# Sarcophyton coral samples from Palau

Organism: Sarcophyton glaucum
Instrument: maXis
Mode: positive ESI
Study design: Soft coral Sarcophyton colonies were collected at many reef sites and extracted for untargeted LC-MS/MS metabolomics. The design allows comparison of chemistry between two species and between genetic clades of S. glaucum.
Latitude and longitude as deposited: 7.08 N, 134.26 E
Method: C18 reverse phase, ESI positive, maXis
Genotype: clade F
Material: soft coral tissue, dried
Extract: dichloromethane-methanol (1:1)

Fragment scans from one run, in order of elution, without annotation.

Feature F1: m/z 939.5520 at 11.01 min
++++ [60-100%] | 601.2275
+++ [25-60%] | 602.2324; 629.2225
++ [5-25%] | 543.2191; 555.1890; 574.2371; 603.2309; 630.2291; 631.2155; 660.2419; 661.2496; 662.2577; 879.5278; 939.5618

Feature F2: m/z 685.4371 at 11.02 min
++++ [60-100%] | 685.4371

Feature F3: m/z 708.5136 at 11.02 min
++++ [60-100%] | 495.2626; 551.3271; 607.3904; 663.4542
+++ [25-60%] | 496.2661; 552.3302; 608.3934; 664.4573
++ [5-25%] | 439.1984; 553.3337; 609.3980; 665.4600
+ [0-5%] | 440.2010; 497.2690

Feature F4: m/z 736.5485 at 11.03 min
++++ [60-100%] | 736.5541
+++ [25-60%] | 74.0653; 672.5560
++ [5-25%] | 416.3065; 480.3085; 481.3143; 673.5594
+ [0-5%] | 75.0685; 417.3088; 495.2585; 607.3884; 614.5502; 630.5416; 674.5618

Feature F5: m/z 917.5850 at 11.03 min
++++ [60-100%] | 639.2828; 917.5815
+++ [25-60%] | 579.2618; 640.2832; 885.5547
++ [5-25%] | 551.2634; 552.2692; 553.2755; 565.2465; 580.2629; 607.2549; 641.2816; 685.4342; 886.5547

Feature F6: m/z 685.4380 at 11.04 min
++++ [60-100%] | 685.4375

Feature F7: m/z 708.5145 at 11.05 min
++++ [60-100%] | 495.2627; 551.3270; 607.3912; 663.4549
+++ [25-60%] | 496.2669; 552.3306; 608.3954; 664.4581
++ [5-25%] | 439.1989; 497.2703; 553.3339; 609.3973; 665.4626
+ [0-5%] | 440.2013

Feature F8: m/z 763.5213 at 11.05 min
++++ [60-100%] | 101.0432
++ [5-25%] | 102.1009; 760.6385; 761.6418
+ [0-5%] | 97.0479; 102.0466; 334.2973; 335.3052; 377.2233; 458.3204; 459.3278; 707.4972; 760.5259; 761.5925

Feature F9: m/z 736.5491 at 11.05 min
++++ [60-100%] | 736.5553
+++ [25-60%] | 672.5552
++ [5-25%] | 74.0657; 416.3075; 480.3096; 673.5610
+ [0-5%] | 194.0596; 417.3127; 418.3151; 481.3131; 614.5490; 630.5499; 669.5468; 674.5652

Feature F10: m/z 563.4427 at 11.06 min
++++ [60-100%] | 563.4423
++ [5-25%] | 307.1920
+ [0-5%] | 95.0212; 107.0589; 119.0600; 121.0748; 131.0612; 135.0924; 149.0735; 159.0964; 161.0750; 285.2091; 308.1953; 560.5181

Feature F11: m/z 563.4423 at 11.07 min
++++ [60-100%] | 563.4420
++ [5-25%] | 95.0210; 307.1917; 308.1954
+ [0-5%] | 107.0599; 121.0754; 131.0598; 135.0930; 145.0795; 149.0736; 161.0752; 285.2090; 325.2034; 560.5193

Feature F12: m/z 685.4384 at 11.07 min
++++ [60-100%] | 685.4385
+ [0-5%] | 682.6102

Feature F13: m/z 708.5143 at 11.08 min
++++ [60-100%] | 495.2641; 551.3273; 607.3910; 663.4540
+++ [25-60%] | 552.3298; 608.3948; 664.4571
++ [5-25%] | 439.1999; 496.2660; 553.3340; 609.3993; 665.4648
+ [0-5%] | 440.2002; 497.2721

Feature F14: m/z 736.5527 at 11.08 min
++++ [60-100%] | 736.5552
+++ [25-60%] | 672.5590
++ [5-25%] | 74.0662; 416.3062; 417.3115; 480.3073; 481.3098; 614.5426; 673.5588
+ [0-5%] | 358.2984; 482.3099; 615.5555; 669.5601; 674.5714

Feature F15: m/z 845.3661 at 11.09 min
++++ [60-100%] | 845.3660
+ [0-5%] | 270.2138; 281.0420; 299.0489; 301.0514; 307.1408; 559.1360; 563.4446; 841.6386; 842.6470; 842.7008; 843.6050; 843.6806

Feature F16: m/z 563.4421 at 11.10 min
++++ [60-100%] | 563.4415
++ [5-25%] | 95.0208; 307.1919; 560.5190
+ [0-5%] | 107.0581; 119.0595; 121.0757; 145.0786; 149.0737; 159.0952; 161.0751; 285.2088; 308.1949; 561.5222

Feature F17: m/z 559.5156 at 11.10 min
++++ [60-100%] | 559.5150
+++ [25-60%] | 307.1918
++ [5-25%] | 95.0209; 149.0739
+ [0-5%] | 107.0588; 121.0758; 133.0764; 135.0928; 147.0945; 159.0954; 161.0742; 285.2075; 308.1945; 325.2046

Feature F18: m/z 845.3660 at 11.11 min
++++ [60-100%] | 845.3647
+ [0-5%] | 159.0958; 299.0489; 300.0531; 307.1407; 416.0372; 559.1248; 563.4436; 564.4409; 841.6431; 842.6626; 843.5949; 843.6470; 843.7104

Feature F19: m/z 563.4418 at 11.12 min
++++ [60-100%] | 563.4417
++ [5-25%] | 95.0209; 307.1922; 560.5190
+ [0-5%] | 107.0587; 119.0594; 121.0758; 133.0772; 145.0786; 149.0734; 161.0749; 285.2078; 308.1948; 561.5209

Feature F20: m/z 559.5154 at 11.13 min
++++ [60-100%] | 559.5153
++ [5-25%] | 95.0207; 307.1921
+ [0-5%] | 93.0416; 107.0582; 121.0754; 131.0623; 135.0934; 145.0795; 149.0739; 159.0959; 161.0741; 285.2081; 308.1943

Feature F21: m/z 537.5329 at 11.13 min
++++ [60-100%] | 282.2664
++ [5-25%] | 281.2822; 283.2704; 299.2944
+ [0-5%] | 300.2986; 310.2983

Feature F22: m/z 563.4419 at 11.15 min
++++ [60-100%] | 563.4413
+++ [25-60%] | 560.5181
++ [5-25%] | 307.1915; 561.5219
+ [0-5%] | 95.0207; 109.0750; 131.0615; 149.0730; 157.0808; 161.0740; 161.1119; 163.0911; 308.1960; 559.5146

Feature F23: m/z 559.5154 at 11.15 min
++++ [60-100%] | 559.5151
+ [0-5%] | 95.0206; 119.0593; 307.1941

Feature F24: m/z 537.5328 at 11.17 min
++++ [60-100%] | 282.2667
++ [5-25%] | 281.2827; 283.2713; 299.2935; 300.3017
+ [0-5%] | 264.2577; 265.0888; 279.1125; 284.2756; 310.2992; 311.2812; 535.3223

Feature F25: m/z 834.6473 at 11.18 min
++++ [60-100%] | 834.6473
+ [0-5%] | 831.6179

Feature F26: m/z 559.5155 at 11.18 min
++++ [60-100%] | 559.5151
++ [5-25%] | 307.1914
+ [0-5%] | 95.0207; 107.0595; 133.0770; 147.0925; 149.0727; 161.0760; 557.4292; 557.4844

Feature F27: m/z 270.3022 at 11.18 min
++++ [60-100%] | 270.3022
+++ [25-60%] | 186.2025
++ [5-25%] | 226.2362; 268.2490
+ [0-5%] | 95.0549; 103.1041; 143.0610; 148.0637; 184.1879; 185.1150; 187.2051; 227.2373

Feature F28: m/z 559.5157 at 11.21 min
++++ [60-100%] | 559.5156
+ [0-5%] | 94.0513; 105.0456; 107.0589; 109.0399; 109.0760; 123.0590; 161.0743; 169.0785; 182.0723; 307.1921; 556.5684; 557.2266; 557.4554

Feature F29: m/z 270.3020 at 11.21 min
++++ [60-100%] | 270.3021
+++ [25-60%] | 186.2022
++ [5-25%] | 226.2356
+ [0-5%] | 114.1001; 184.1869; 187.2043; 204.0447; 227.2417; 268.1478

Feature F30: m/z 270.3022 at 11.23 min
++++ [60-100%] | 270.3023
+++ [25-60%] | 186.2015
++ [5-25%] | 187.2020; 226.2356; 227.2454
+ [0-5%] | 83.0576; 95.0578; 102.1022; 156.1547; 184.1863; 186.8849; 268.2504

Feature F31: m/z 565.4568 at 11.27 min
++++ [60-100%] | 565.4579
+++ [25-60%] | 563.4421
++ [5-25%] | 264.2538; 307.1960
+ [0-5%] | 93.0401; 158.9420; 173.1122; 226.9366; 282.2641; 308.1992; 309.2106; 310.2989; 562.5387; 563.3156

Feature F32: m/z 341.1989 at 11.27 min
++++ [60-100%] | 341.1988
++ [5-25%] | 161.0740; 197.0649; 197.0901; 281.0855; 339.1854; 339.2625
+ [0-5%] | 95.0586

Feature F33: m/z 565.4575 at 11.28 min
++++ [60-100%] | 565.4592
+++ [25-60%] | 563.4422
++ [5-25%] | 264.2546; 282.2680; 307.1913
+ [0-5%] | 90.9484; 121.0753; 123.0934; 161.1121; 226.9353; 284.2764; 309.2008; 310.3011; 393.2190

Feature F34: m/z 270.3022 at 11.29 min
++++ [60-100%] | 270.3016
+++ [25-60%] | 186.2038
++ [5-25%] | 187.2035; 226.2356
+ [0-5%] | 102.1002; 142.1375; 157.0769; 181.0894; 184.1859; 204.0374; 254.2362

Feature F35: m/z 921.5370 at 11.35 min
++++ [60-100%] | 625.2218
+++ [25-60%] | 626.2261; 627.2200; 643.2330; 644.2343
++ [5-25%] | 551.2637; 628.2191; 642.2263; 645.2317; 646.2330; 903.5300; 918.5854; 919.6910; 921.5325

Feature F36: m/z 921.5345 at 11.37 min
++++ [60-100%] | 625.2209
+++ [25-60%] | 626.2249; 627.2208; 643.2312
++ [5-25%] | 551.2651; 593.1970; 628.2219; 642.2231; 644.2330; 645.2288; 646.2348; 903.5230; 904.5256; 921.5327

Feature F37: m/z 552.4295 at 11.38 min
++++ [60-100%] | 550.6268
++ [5-25%] | 205.1398; 296.3188; 459.3587; 472.3704
+ [0-5%] | 147.0932; 173.1095; 177.1456; 185.1143; 211.1306; 283.1930; 336.2339; 337.2327; 473.3684

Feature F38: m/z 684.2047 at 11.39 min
++++ [60-100%] | 359.0187
+++ [25-60%] | 225.0264; 239.0789; 341.0079; 355.0609; 360.0197; 429.0814
++ [5-25%] | 149.0220; 167.0358; 221.0672; 284.9961; 299.0491; 356.0620; 430.0826

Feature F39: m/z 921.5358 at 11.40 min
++++ [60-100%] | 625.2214
+++ [25-60%] | 626.2234; 627.2197; 643.2345
++ [5-25%] | 583.2070; 621.2720; 628.2210; 639.2834; 642.2252; 644.2330; 645.2302; 903.5263; 904.5223; 921.5317

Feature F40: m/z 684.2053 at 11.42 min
++++ [60-100%] | 355.0607; 359.0198; 429.0823
+++ [25-60%] | 225.0261; 239.0803; 299.0510; 341.0088; 360.0198; 430.0839
++ [5-25%] | 149.0223; 221.0681; 284.9971; 356.0604; 361.0170

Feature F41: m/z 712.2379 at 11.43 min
++++ [60-100%] | 109.0739; 349.1895; 552.3384; 710.1385; 710.6337
+++ [25-60%] | 226.9366; 336.1802; 367.3235; 495.2639; 496.2572; 551.3226; 664.4637; 709.1304; 709.5293

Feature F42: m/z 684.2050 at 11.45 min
++++ [60-100%] | 359.0200
+++ [25-60%] | 221.0681; 225.0265; 239.0795; 284.9970; 299.0494; 341.0081; 355.0604; 360.0215; 429.0829; 430.0842
++ [5-25%] | 149.0226; 356.0607; 361.0177

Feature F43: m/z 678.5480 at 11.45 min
++++ [60-100%] | 678.5475
+++ [25-60%] | 422.2996; 614.5486
++ [5-25%] | 358.2997; 423.3059; 615.5516
+ [0-5%] | 220.1519; 331.2503; 359.0209; 359.3049; 360.3165; 424.3009; 616.5540; 676.5438

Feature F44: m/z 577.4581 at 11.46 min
++++ [60-100%] | 577.4598
++ [5-25%] | 307.1912; 575.4124
+ [0-5%] | 107.0617; 109.0378; 135.0915; 158.9418; 161.1126; 294.2296; 308.1935; 324.3534; 415.2615; 574.3913; 574.5227

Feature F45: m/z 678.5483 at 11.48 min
++++ [60-100%] | 678.5480
+++ [25-60%] | 422.3000; 614.5479
++ [5-25%] | 358.2995; 423.3030; 615.5522
+ [0-5%] | 136.0503; 150.0665; 220.1500; 359.3028; 360.3135; 424.3030; 616.5577; 617.5574

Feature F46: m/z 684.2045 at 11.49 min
++++ [60-100%] | 680.5546; 681.5542
+++ [25-60%] | 359.0195; 424.3041; 429.0837; 682.5640
++ [5-25%] | 221.0671; 239.0803; 299.0522; 355.0623; 360.0180; 430.0869; 616.5509; 617.5486

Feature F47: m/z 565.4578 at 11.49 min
++++ [60-100%] | 565.4590
++ [5-25%] | 90.9481; 158.9419; 191.1213; 226.9320; 264.2560; 267.2504; 277.1277; 282.2642; 307.1870; 309.2052; 311.2210; 563.3068; 563.4454

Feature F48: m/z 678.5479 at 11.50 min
++++ [60-100%] | 678.5476
+++ [25-60%] | 422.3002; 614.5478
++ [5-25%] | 358.2993; 423.3032; 615.5511
+ [0-5%] | 136.0495; 150.0665; 206.1333; 220.1520; 359.3034; 360.3145; 424.2985; 616.5545

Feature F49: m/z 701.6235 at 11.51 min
++++ [60-100%] | 336.3161; 400.3177
+++ [25-60%] | 337.3181
++ [5-25%] | 108.0210; 382.3040; 401.3192; 402.3153
+ [0-5%] | 109.0217; 161.1129; 318.3062; 338.3205; 383.3568; 634.5813; 699.5782

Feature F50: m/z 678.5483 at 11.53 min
++++ [60-100%] | 678.5485
+++ [25-60%] | 422.2998; 614.5488
++ [5-25%] | 358.2994; 423.3039; 615.5521
+ [0-5%] | 136.0492; 150.0672; 206.1328; 220.1512; 359.3039; 360.3140; 424.3028; 616.5550

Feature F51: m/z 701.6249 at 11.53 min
++++ [60-100%] | 336.3158; 400.3169
++ [5-25%] | 108.0211; 337.3195; 382.3046; 401.3167; 402.3221
+ [0-5%] | 90.0107; 121.0735; 147.0944; 293.1208; 383.3094; 383.3610; 699.5358

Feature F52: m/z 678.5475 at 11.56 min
++++ [60-100%] | 678.5477
+++ [25-60%] | 422.3005; 614.5474
++ [5-25%] | 358.2997; 423.3036; 615.5521
+ [0-5%] | 136.0498; 359.3043; 360.3143; 424.3028; 616.5554

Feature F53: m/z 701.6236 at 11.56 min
++++ [60-100%] | 336.3165
+++ [25-60%] | 400.3173
++ [5-25%] | 108.0219; 337.3208; 382.3050; 383.3612; 401.3221; 402.3194
+ [0-5%] | 149.1099; 175.1278; 311.2616; 409.3796; 641.5734; 699.5936

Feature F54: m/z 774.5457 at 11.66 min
++++ [60-100%] | 772.5753
+++ [25-60%] | 163.9872; 731.5021; 732.5023; 771.6310; 772.6456; 774.5484
++ [5-25%] | 120.9419; 184.0521; 307.2892; 463.2152; 633.5173; 717.5353; 771.5153

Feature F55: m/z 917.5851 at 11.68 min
++++ [60-100%] | 621.2695; 639.2789; 917.5856
+++ [25-60%] | 622.2717; 638.2701; 640.2863; 899.5748
++ [5-25%] | 579.2639; 606.2498; 623.2621; 624.2534; 641.2912; 900.5778; 901.5725

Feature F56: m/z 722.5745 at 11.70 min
++++ [60-100%] | 722.5740
++ [5-25%] | 104.0791; 374.2922; 438.3000; 439.2984; 440.2985; 658.5800; 659.5793; 685.4349; 686.4440; 719.5317
+ [0-5%] | 123.0200; 124.0149; 660.5746

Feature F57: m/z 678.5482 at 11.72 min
++++ [60-100%] | 678.5475
+++ [25-60%] | 293.1239; 422.2994; 675.4961
++ [5-25%] | 294.1274; 358.3013; 423.3026; 614.5471; 615.5475; 676.4997; 676.5560
+ [0-5%] | 293.0876; 383.3578; 616.5484

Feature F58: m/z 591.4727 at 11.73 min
++++ [60-100%] | 591.4763
+++ [25-60%] | 307.1919
++ [5-25%] | 95.0198; 308.1968; 356.3803; 588.5519
+ [0-5%] | 109.0385; 137.0738; 149.0713; 159.0961; 239.0865; 588.5040; 589.4034; 589.4778

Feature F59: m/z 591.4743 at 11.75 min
++++ [60-100%] | 591.4748
+++ [25-60%] | 307.1921
++ [5-25%] | 95.0210; 149.0739; 308.1967; 588.5502
+ [0-5%] | 121.0769; 135.0931; 149.1111; 325.2020; 335.2491; 356.3838; 589.3871; 589.5638

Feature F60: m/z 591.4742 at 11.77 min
++++ [60-100%] | 591.4730
+++ [25-60%] | 307.1920
++ [5-25%] | 95.0214; 308.1959
+ [0-5%] | 119.0603; 131.0592; 149.0738; 161.0770; 173.1114; 285.2093; 335.2486; 356.3774; 588.5374; 589.4319
